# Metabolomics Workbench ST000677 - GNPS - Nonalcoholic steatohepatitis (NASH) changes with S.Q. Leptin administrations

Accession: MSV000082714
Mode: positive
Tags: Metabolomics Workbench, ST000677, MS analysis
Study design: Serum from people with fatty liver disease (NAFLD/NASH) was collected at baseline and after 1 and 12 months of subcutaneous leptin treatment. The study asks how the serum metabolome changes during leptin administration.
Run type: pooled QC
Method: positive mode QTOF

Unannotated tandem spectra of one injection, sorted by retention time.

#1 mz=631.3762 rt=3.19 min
* 59.063 | 100
* 199.017 | 28
* 286.985 | 30
* 301.134 | 23
* 337.235 | 32
* 455.395 | 28
* 571.235 | 21
* 613.474 | 44
* 614.510 | 33

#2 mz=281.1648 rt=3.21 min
* 57.072 | 2
* 69.071 | 1
* 95.087 | 1
* 121.027 | 2
* 122.031 | 5
* 123.033 | 3
* 149.023 | 55
* 150.026 | 81
* 151.028 | 100
* 197.129 | 1
* 205.083 | 4
* 206.087 | 7
* 207.093 | 20
* 245.223 | 4
* 263.234 | 2
* 281.165 | 27

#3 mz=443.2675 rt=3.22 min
* 309.208 | 48
* 323.226 | 100
* 324.229 | 2
* 341.238 | 5
* 383.251 | 28
* 401.254 | 1
* 425.255 | 1
* 443.267 | 65

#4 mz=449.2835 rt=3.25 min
* 59.062 | 27
* 104.992 | 7
* 307.246 | 2
* 315.214 | 1
* 315.232 | 3
* 367.280 | 100
* 389.260 | 20
* 393.060 | 2
* 414.336 | 1
* 432.339 | 1
* 449.285 | 34

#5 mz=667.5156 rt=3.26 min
* 309.209 | 17
* 323.226 | 9
* 341.235 | 1
* 383.246 | 4
* 607.496 | 11
* 625.512 | 1
* 649.495 | 1
* 665.391 | 1
* 667.519 | 100

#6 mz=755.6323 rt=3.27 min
* 59.063 | 6
* 219.177 | 1
* 329.242 | 8
* 410.172 | 1
* 410.309 | 1
* 411.243 | 23
* 471.207 | 2
* 471.265 | 4
* 635.532 | 1
* 657.440 | 3
* 695.422 | 3
* 695.451 | 1
* 695.497 | 2
* 695.515 | 2
* 695.541 | 1
* 697.377 | 2
* 697.539 | 1
* 711.524 | 3
* 755.634 | 100

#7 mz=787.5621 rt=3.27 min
* 184.073 | 5
* 309.210 | 10
* 327.219 | 1
* 383.248 | 6
* 401.261 | 2
* 443.268 | 58
* 443.351 | 6
* 475.286 | 2
* 503.188 | 3
* 503.200 | 1
* 509.383 | 1
* 635.483 | 2
* 635.509 | 2
* 653.485 | 3
* 653.514 | 3
* 667.515 | 4
* 727.414 | 2
* 727.470 | 2
* 727.510 | 4
* 727.536 | 21
* 787.567 | 100

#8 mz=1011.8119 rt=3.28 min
* 309.213 | 4
* 383.250 | 2
* 401.265 | 1
* 619.477 | 1
* 635.488 | 3
* 653.477 | 1
* 653.502 | 1
* 667.439 | 1
* 667.516 | 78
* 685.529 | 1
* 727.541 | 9
* 951.731 | 1
* 951.806 | 1
* 1011.811 | 100

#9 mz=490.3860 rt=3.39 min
* 59.065 | 1
* 83.087 | 2
* 100.113 | 27
* 111.042 | 2
* 143.069 | 2
* 151.079 | 2
* 167.038 | 1
* 191.108 | 1
* 217.112 | 1
* 219.181 | 1
* 313.272 | 18
* 367.322 | 1
* 391.286 | 3
* 413.348 | 1
* 414.342 | 2
* 430.196 | 1
* 432.356 | 14
* 449.322 | 2
* 455.337 | 31
* 455.376 | 1
* 458.400 | 1
* 472.169 | 1
* 472.398 | 1
* 473.289 | 2
* 473.318 | 2
* 473.343 | 1
* 473.360 | 2
* 490.387 | 100

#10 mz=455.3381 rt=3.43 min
* 59.063 | 2
* 207.100 | 2
* 301.135 | 2
* 302.147 | 4
* 397.302 | 2
* 413.265 | 10
* 414.270 | 92
* 420.399 | 2
* 437.225 | 1
* 438.398 | 2
* 455.340 | 100

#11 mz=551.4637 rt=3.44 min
* 119.086 | 4
* 235.200 | 8
* 265.214 | 7
* 265.965 | 5
* 279.225 | 9
* 318.112 | 5
* 431.242 | 14
* 473.424 | 6
* 491.108 | 6
* 491.254 | 9
* 497.435 | 25
* 515.441 | 34
* 515.462 | 17
* 516.438 | 8
* 533.457 | 100
* 534.423 | 8
* 534.466 | 25

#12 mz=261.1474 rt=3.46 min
* 69.072 | 2
* 71.952 | 5
* 98.975 | 100
* 99.982 | 36
* 140.001 | 59
* 141.000 | 7
* 141.008 | 5
* 141.040 | 7
* 158.990 | 30
* 159.034 | 26
* 159.959 | 4
* 160.033 | 34
* 200.024 | 13
* 200.063 | 17
* 201.015 | 17
* 201.031 | 17
* 201.062 | 32
* 220.095 | 18

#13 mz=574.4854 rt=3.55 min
* 95.085 | 1
* 149.023 | 25
* 173.134 | 2
* 205.085 | 22
* 243.213 | 1
* 277.216 | 16
* 279.159 | 59
* 279.232 | 14
* 296.185 | 2
* 303.230 | 2
* 369.315 | 2
* 387.324 | 1
* 409.306 | 1
* 423.316 | 1
* 445.339 | 1
* 447.349 | 1
* 455.347 | 2
* 460.355 | 3
* 473.359 | 4
* 487.379 | 3
* 515.311 | 2
* 521.417 | 2
* 521.453 | 3
* 539.441 | 12
* 556.442 | 3
* 556.482 | 1
* 557.458 | 67
* 574.479 | 100

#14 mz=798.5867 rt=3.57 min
* 113.133 | 1
* 149.023 | 14
* 167.033 | 5
* 261.147 | 3
* 279.159 | 7
* 391.284 | 100
* 408.314 | 4
* 679.451 | 2
* 705.430 | 2
* 798.577 | 24

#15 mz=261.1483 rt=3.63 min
* 71.952 | 2
* 98.976 | 100
* 99.978 | 28
* 100.041 | 12
* 107.088 | 5
* 139.016 | 6
* 140.003 | 18
* 140.960 | 4
* 141.008 | 27
* 142.031 | 7
* 149.015 | 4
* 158.992 | 16
* 159.029 | 8
* 159.990 | 6
* 160.001 | 16
* 160.033 | 17
* 178.049 | 5
* 198.157 | 3
* 200.020 | 19
* 201.051 | 3
* 201.063 | 19
* 202.108 | 7
* 220.052 | 5
* 220.062 | 4
* 220.086 | 4
* 220.101 | 4
* 241.034 | 4
* 244.119 | 6

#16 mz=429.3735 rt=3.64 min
* 59.062 | 5
* 88.112 | 4
* 137.096 | 3
* 165.090 | 100
* 177.099 | 3
* 179.104 | 5
* 191.104 | 3
* 205.121 | 8
* 334.315 | 3
* 341.014 | 3
* 362.312 | 6
* 376.370 | 5
* 380.331 | 7
* 383.335 | 4
* 394.378 | 12
* 412.388 | 10
* 429.377 | 83

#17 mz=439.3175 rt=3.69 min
* 59.062 | 6
* 173.043 | 2
* 233.197 | 3
* 263.053 | 3
* 285.168 | 3
* 286.176 | 4
* 324.223 | 3
* 338.250 | 6
* 357.285 | 6
* 378.958 | 4
* 379.077 | 2
* 379.129 | 7
* 379.352 | 2
* 381.126 | 3
* 381.273 | 2
* 381.302 | 7
* 394.298 | 5
* 394.311 | 3
* 398.293 | 13
* 398.320 | 3
* 404.356 | 12
* 407.296 | 3
* 407.353 | 4
* 416.307 | 3
* 421.354 | 4
* 421.372 | 7
* 422.363 | 19
* 439.317 | 100

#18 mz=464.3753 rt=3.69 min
* 74.097 | 50
* 88.112 | 2
* 149.025 | 2
* 165.090 | 50
* 181.025 | 7
* 205.125 | 2
* 223.067 | 2
* 267.266 | 1
* 341.022 | 4
* 343.018 | 1
* 382.297 | 8
* 382.319 | 2
* 391.285 | 2
* 404.277 | 2
* 423.326 | 8
* 428.356 | 1
* 429.086 | 9
* 429.237 | 1
* 429.371 | 46
* 431.087 | 2
* 446.404 | 1
* 446.417 | 2
* 447.103 | 3
* 447.117 | 2
* 447.288 | 82
* 447.349 | 2
* 447.385 | 4
* 464.376 | 100

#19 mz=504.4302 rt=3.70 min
* 59.063 | 4
* 88.110 | 3
* 133.067 | 2
* 145.103 | 3
* 149.021 | 21
* 165.091 | 7
* 167.035 | 5
* 167.045 | 2
* 174.124 | 2
* 187.150 | 3
* 261.969 | 3
* 279.164 | 2
* 313.274 | 2
* 324.221 | 5
* 327.279 | 3
* 337.218 | 6
* 353.231 | 2
* 391.281 | 23
* 428.365 | 100
* 444.270 | 3
* 444.293 | 4
* 445.337 | 2
* 446.376 | 57
* 463.360 | 2
* 468.398 | 2
* 469.352 | 37
* 487.275 | 4
* 487.354 | 7

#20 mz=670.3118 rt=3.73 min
* 329.096 | 2
* 541.156 | 7
* 597.222 | 18
* 653.280 | 100
* 670.309 | 22

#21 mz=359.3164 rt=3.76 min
* 57.074 | 3
* 59.060 | 3
* 71.086 | 3
* 81.069 | 5
* 83.089 | 2
* 85.100 | 5
* 95.085 | 4
* 97.099 | 2
* 98.980 | 2
* 109.101 | 2
* 109.107 | 3
* 111.114 | 3
* 123.122 | 3
* 137.135 | 1
* 151.151 | 3
* 165.072 | 1
* 234.929 | 7
* 249.255 | 5
* 256.972 | 3
* 267.267 | 27
* 285.280 | 5
* 298.946 | 3
* 299.301 | 4
* 301.140 | 38
* 341.306 | 100
* 341.359 | 12
* 342.097 | 52
* 359.312 | 61

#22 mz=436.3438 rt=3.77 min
* 71.089 | 2
* 113.133 | 3
* 121.028 | 1
* 149.022 | 42
* 167.033 | 7
* 217.049 | 1
* 261.044 | 1
* 261.147 | 3
* 279.158 | 7
* 316.298 | 1
* 377.129 | 1
* 390.048 | 1
* 391.286 | 50
* 418.383 | 2
* 419.373 | 2
* 436.339 | 100

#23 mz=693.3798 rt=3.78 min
* 59.062 | 3
* 301.140 | 3
* 302.142 | 4
* 303.147 | 2
* 413.266 | 7
* 414.271 | 10
* 415.272 | 12
* 649.439 | 1
* 693.377 | 100

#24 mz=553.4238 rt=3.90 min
* 59.062 | 7
* 163.117 | 1
* 255.234 | 1
* 273.250 | 1
* 321.099 | 1
* 377.347 | 2
* 471.451 | 1
* 477.223 | 1
* 477.247 | 3
* 489.463 | 4
* 490.406 | 1
* 491.301 | 1
* 493.245 | 2
* 493.342 | 1
* 495.247 | 2
* 499.447 | 2
* 499.463 | 1
* 500.398 | 1
* 517.461 | 7
* 517.495 | 1
* 518.469 | 1
* 535.404 | 1
* 535.447 | 4
* 535.481 | 3
* 535.509 | 1
* 536.445 | 1
* 536.474 | 1
* 553.422 | 100

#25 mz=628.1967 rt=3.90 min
* 73.047 | 2
* 149.044 | 1
* 207.032 | 5
* 223.062 | 25
* 241.073 | 4
* 266.998 | 16
* 281.050 | 18
* 297.082 | 7
* 341.018 | 17
* 355.070 | 80
* 371.101 | 100
* 389.115 | 2
* 429.086 | 17
* 445.120 | 29
* 593.159 | 9
* 611.169 | 7
* 628.196 | 77

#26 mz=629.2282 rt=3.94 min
* 73.047 | 2
* 207.032 | 5
* 208.033 | 3
* 223.063 | 23
* 224.063 | 13
* 241.075 | 3
* 242.076 | 2
* 266.998 | 13
* 267.999 | 11
* 281.050 | 13
* 282.052 | 13
* 297.083 | 6
* 298.081 | 5
* 301.142 | 2
* 341.016 | 11
* 342.018 | 14
* 355.068 | 59
* 356.070 | 79
* 371.100 | 63
* 372.102 | 100
* 389.117 | 2
* 390.111 | 2
* 429.088 | 6
* 430.089 | 16
* 445.120 | 12
* 446.123 | 31
* 594.158 | 13
* 612.167 | 10

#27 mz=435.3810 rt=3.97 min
* 88.113 | 2
* 107.085 | 1
* 147.021 | 1
* 147.122 | 1
* 157.079 | 2
* 165.031 | 1
* 183.038 | 1
* 229.000 | 3
* 261.042 | 1
* 301.134 | 1
* 303.051 | 1
* 305.287 | 1
* 310.908 | 1
* 347.260 | 1
* 371.379 | 1
* 375.293 | 1
* 375.338 | 1
* 379.094 | 1
* 389.373 | 1
* 390.945 | 1
* 394.299 | 2
* 399.356 | 5
* 400.353 | 3
* 403.289 | 1
* 417.343 | 2
* 417.371 | 20
* 418.166 | 7
* 435.381 | 100

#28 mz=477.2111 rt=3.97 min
* 86.072 | 2
* 117.009 | 8
* 147.020 | 4
* 147.116 | 2
* 149.018 | 2
* 165.033 | 8
* 183.041 | 21
* 198.994 | 1
* 199.107 | 2
* 215.076 | 1
* 223.051 | 1
* 229.002 | 50
* 271.054 | 2
* 279.125 | 3
* 301.141 | 2
* 335.179 | 1
* 356.874 | 1
* 361.096 | 4
* 372.940 | 1
* 379.103 | 12
* 387.166 | 2
* 391.278 | 2
* 398.826 | 1
* 417.158 | 27
* 435.169 | 100
* 459.394 | 2
* 460.300 | 2

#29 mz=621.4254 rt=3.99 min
* 59.062 | 2
* 59.070 | 1
* 184.072 | 13
* 214.103 | 1
* 231.085 | 1
* 231.122 | 1
* 340.250 | 1
* 341.197 | 2
* 341.223 | 1
* 342.149 | 1
* 343.217 | 8
* 413.255 | 1
* 413.276 | 1
* 502.352 | 1
* 526.207 | 1
* 538.272 | 4
* 556.267 | 2
* 556.285 | 1
* 561.338 | 1
* 561.418 | 1
* 579.269 | 1
* 585.454 | 1
* 585.486 | 1
* 585.524 | 1
* 603.418 | 1
* 603.512 | 1
* 621.433 | 100

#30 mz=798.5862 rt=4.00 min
* 113.132 | 2
* 149.023 | 15
* 167.033 | 5
* 261.148 | 4
* 279.160 | 9
* 391.284 | 100
* 408.312 | 4
* 780.553 | 4
* 798.584 | 27

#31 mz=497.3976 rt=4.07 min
* 59.062 | 10
* 88.108 | 1
* 104.106 | 1
* 184.071 | 4
* 185.078 | 3
* 377.125 | 7
* 377.145 | 2
* 413.262 | 2
* 413.286 | 1
* 414.265 | 2
* 415.243 | 1
* 415.276 | 10
* 434.402 | 1
* 435.008 | 1
* 436.932 | 1
* 437.137 | 3
* 441.312 | 1
* 453.257 | 3
* 461.435 | 1
* 462.407 | 6
* 462.423 | 1
* 479.255 | 1
* 479.328 | 1
* 479.402 | 2
* 480.416 | 1
* 480.438 | 1
* 480.489 | 1
* 497.394 | 100

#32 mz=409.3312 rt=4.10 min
* 57.073 | 2
* 71.086 | 3
* 72.090 | 1
* 113.131 | 3
* 114.137 | 1
* 121.027 | 2
* 149.021 | 92
* 150.026 | 44
* 167.033 | 15
* 168.035 | 7
* 261.151 | 2
* 262.150 | 3
* 279.156 | 5
* 280.162 | 10
* 349.261 | 1
* 391.284 | 2
* 391.355 | 2
* 392.288 | 100
* 409.328 | 72

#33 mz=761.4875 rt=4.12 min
* 179.106 | 4
* 203.143 | 1
* 219.174 | 70
* 576.276 | 1
* 632.328 | 1
* 688.394 | 3
* 744.458 | 10
* 759.060 | 1
* 761.484 | 100

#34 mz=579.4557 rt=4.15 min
* 301.141 | 59
* 393.365 | 1
* 515.483 | 1
* 525.460 | 1
* 526.472 | 1
* 543.479 | 5
* 544.484 | 3
* 561.488 | 10
* 562.491 | 7
* 577.616 | 1
* 579.456 | 100

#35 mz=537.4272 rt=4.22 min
* 59.062 | 17
* 253.223 | 1
* 281.040 | 1
* 301.145 | 1
* 409.262 | 1
* 415.034 | 2
* 417.286 | 2
* 433.297 | 3
* 442.136 | 3
* 458.306 | 2
* 459.427 | 2
* 477.217 | 3
* 477.310 | 1
* 477.333 | 11
* 479.247 | 4
* 501.414 | 1
* 504.101 | 3
* 519.391 | 2
* 519.414 | 2
* 519.471 | 1
* 537.424 | 100

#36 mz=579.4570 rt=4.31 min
* 301.141 | 67
* 515.484 | 2
* 525.468 | 2
* 526.471 | 1
* 543.477 | 9
* 544.482 | 4
* 561.488 | 11
* 562.490 | 14
* 579.457 | 100

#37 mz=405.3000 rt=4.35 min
* 57.072 | 7
* 67.060 | 1
* 71.087 | 12
* 85.103 | 5
* 113.133 | 3
* 121.030 | 1
* 127.145 | 4
* 149.022 | 30
* 167.035 | 1
* 194.930 | 1
* 212.936 | 1
* 240.916 | 1
* 244.934 | 1
* 256.923 | 1
* 260.966 | 1
* 261.143 | 4
* 261.162 | 4
* 275.163 | 9
* 279.155 | 2
* 279.171 | 1
* 293.176 | 1
* 301.144 | 1
* 322.953 | 1
* 342.949 | 1
* 345.187 | 1
* 360.956 | 1
* 387.327 | 3
* 405.301 | 100

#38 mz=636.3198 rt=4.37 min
* 59.062 | 2
* 117.011 | 1
* 341.094 | 2
* 533.224 | 1
* 563.224 | 2
* 563.252 | 1
* 589.285 | 7
* 601.509 | 1
* 619.296 | 100
* 619.411 | 1
* 636.322 | 16

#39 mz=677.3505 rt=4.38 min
* 59.062 | 3
* 101.107 | 1
* 184.070 | 1
* 319.198 | 1
* 399.283 | 1
* 543.353 | 4
* 579.516 | 1
* 579.550 | 8
* 615.203 | 2
* 616.174 | 8
* 617.182 | 100
* 617.350 | 2
* 617.391 | 5
* 617.448 | 16
* 619.311 | 1
* 619.374 | 1
* 619.409 | 4
* 636.392 | 4
* 637.038 | 1
* 641.432 | 2
* 641.447 | 1
* 641.470 | 2
* 659.472 | 1
* 660.453 | 1
* 675.179 | 1
* 677.347 | 73

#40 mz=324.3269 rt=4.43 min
* 86.096 | 2
* 149.022 | 18
* 205.084 | 7
* 279.090 | 1
* 279.106 | 1
* 279.160 | 16
* 289.195 | 1
* 324.325 | 100

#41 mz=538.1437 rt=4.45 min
* 147.065 | 2
* 175.112 | 1
* 190.999 | 3
* 207.030 | 36
* 209.008 | 2
* 223.062 | 87
* 225.046 | 4
* 248.989 | 3
* 265.016 | 2
* 280.167 | 2
* 281.050 | 100
* 283.054 | 2
* 297.084 | 17
* 299.061 | 21
* 326.970 | 4
* 341.015 | 3
* 355.050 | 2
* 397.371 | 6
* 415.042 | 7
* 431.061 | 4
* 475.902 | 2
* 475.959 | 1
* 480.257 | 4
* 503.103 | 12
* 503.419 | 2
* 521.117 | 51
* 521.417 | 1
* 538.144 | 76

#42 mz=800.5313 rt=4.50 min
* 59.062 | 8
* 149.024 | 10
* 150.026 | 9
* 151.026 | 2
* 167.032 | 7
* 169.034 | 2
* 184.073 | 28
* 219.174 | 2
* 261.155 | 3
* 279.159 | 11
* 280.154 | 2
* 280.164 | 5
* 281.169 | 2
* 391.288 | 51
* 392.290 | 77
* 393.290 | 41
* 409.318 | 2
* 414.284 | 2
* 430.250 | 2
* 526.288 | 5
* 688.393 | 3
* 740.442 | 3
* 744.427 | 3
* 782.573 | 100
* 783.645 | 4

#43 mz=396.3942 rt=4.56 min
* 59.063 | 72
* 118.088 | 1
* 118.121 | 2
* 338.338 | 10
* 351.342 | 1
* 351.357 | 1
* 355.218 | 2
* 379.234 | 2
* 379.296 | 3
* 379.357 | 5
* 396.395 | 100

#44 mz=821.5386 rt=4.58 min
* 219.175 | 6
* 350.172 | 14
* 413.271 | 1
* 430.237 | 1
* 431.250 | 1
* 512.282 | 1
* 568.339 | 15
* 603.310 | 1
* 617.394 | 1
* 638.492 | 2
* 748.450 | 1
* 761.270 | 1
* 761.360 | 1
* 761.527 | 1
* 762.457 | 1
* 786.505 | 34
* 804.524 | 5
* 804.565 | 1
* 821.526 | 100

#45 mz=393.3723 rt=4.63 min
* 57.072 | 4
* 67.056 | 3
* 71.087 | 4
* 72.089 | 2
* 81.073 | 1
* 109.101 | 13
* 113.131 | 5
* 114.137 | 2
* 115.085 | 2
* 121.029 | 4
* 122.029 | 2
* 123.038 | 2
* 149.022 | 100
* 150.026 | 84
* 151.028 | 59
* 167.031 | 12
* 168.037 | 11
* 169.038 | 8
* 262.161 | 6
* 263.147 | 4
* 267.268 | 2
* 279.163 | 4
* 280.163 | 7
* 280.174 | 2
* 281.166 | 11
* 284.094 | 1
* 290.255 | 1
* 358.248 | 1

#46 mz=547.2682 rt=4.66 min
* 59.062 | 12
* 74.099 | 2
* 119.082 | 1
* 157.083 | 2
* 157.100 | 1
* 159.117 | 1
* 225.154 | 1
* 291.191 | 1
* 292.238 | 1
* 361.256 | 1
* 378.307 | 1
* 413.248 | 3
* 413.272 | 2
* 417.154 | 1
* 422.894 | 2
* 441.293 | 1
* 442.864 | 2
* 461.355 | 2
* 484.863 | 1
* 488.270 | 2
* 488.296 | 1
* 489.263 | 1
* 529.398 | 3
* 530.337 | 2
* 530.381 | 1
* 530.390 | 4
* 547.268 | 100

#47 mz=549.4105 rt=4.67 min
* 119.088 | 2
* 121.098 | 2
* 133.098 | 1
* 143.084 | 1
* 145.099 | 2
* 157.098 | 2
* 237.162 | 2
* 253.197 | 2
* 267.205 | 1
* 279.208 | 4
* 283.201 | 3
* 317.108 | 7
* 317.234 | 1
* 332.245 | 3
* 377.088 | 1
* 377.134 | 1
* 427.297 | 1
* 433.164 | 1
* 445.401 | 1
* 469.339 | 3
* 469.362 | 1
* 489.199 | 2
* 489.255 | 30
* 507.256 | 2
* 531.392 | 2
* 532.273 | 5
* 532.432 | 6
* 549.408 | 100

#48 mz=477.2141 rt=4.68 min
* 57.072 | 2
* 59.063 | 2
* 147.022 | 1
* 147.116 | 2
* 159.080 | 2
* 193.043 | 2
* 205.038 | 2
* 213.165 | 2
* 215.142 | 7
* 223.051 | 11
* 231.172 | 1
* 241.060 | 1
* 243.175 | 3
* 271.206 | 15
* 279.115 | 23
* 281.125 | 2
* 287.023 | 1
* 297.123 | 1
* 305.034 | 12
* 335.177 | 45
* 361.095 | 36
* 415.837 | 1
* 417.159 | 100
* 477.220 | 6

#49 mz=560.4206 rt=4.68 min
* 81.068 | 1
* 88.113 | 26
* 151.146 | 1
* 387.271 | 2
* 455.341 | 3
* 507.452 | 1
* 525.412 | 2
* 525.455 | 1
* 542.474 | 2
* 543.418 | 2
* 560.427 | 100

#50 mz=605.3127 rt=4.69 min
* 161.100 | 2
* 225.071 | 2
* 269.126 | 1
* 269.142 | 2
* 279.126 | 1
* 315.084 | 2
* 399.148 | 6
* 513.441 | 1
* 545.378 | 1
* 603.398 | 1
* 605.318 | 100

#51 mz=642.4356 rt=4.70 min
* 119.086 | 3
* 280.121 | 1
* 281.120 | 1
* 336.182 | 1
* 337.186 | 2
* 338.186 | 2
* 385.300 | 4
* 453.128 | 1
* 456.121 | 2
* 487.336 | 3
* 491.342 | 1
* 505.355 | 7
* 509.192 | 2
* 511.190 | 4
* 512.193 | 7
* 513.200 | 10
* 565.251 | 2
* 567.252 | 1
* 568.255 | 4
* 569.261 | 12
* 621.307 | 3
* 624.323 | 7
* 625.321 | 100
* 625.417 | 15
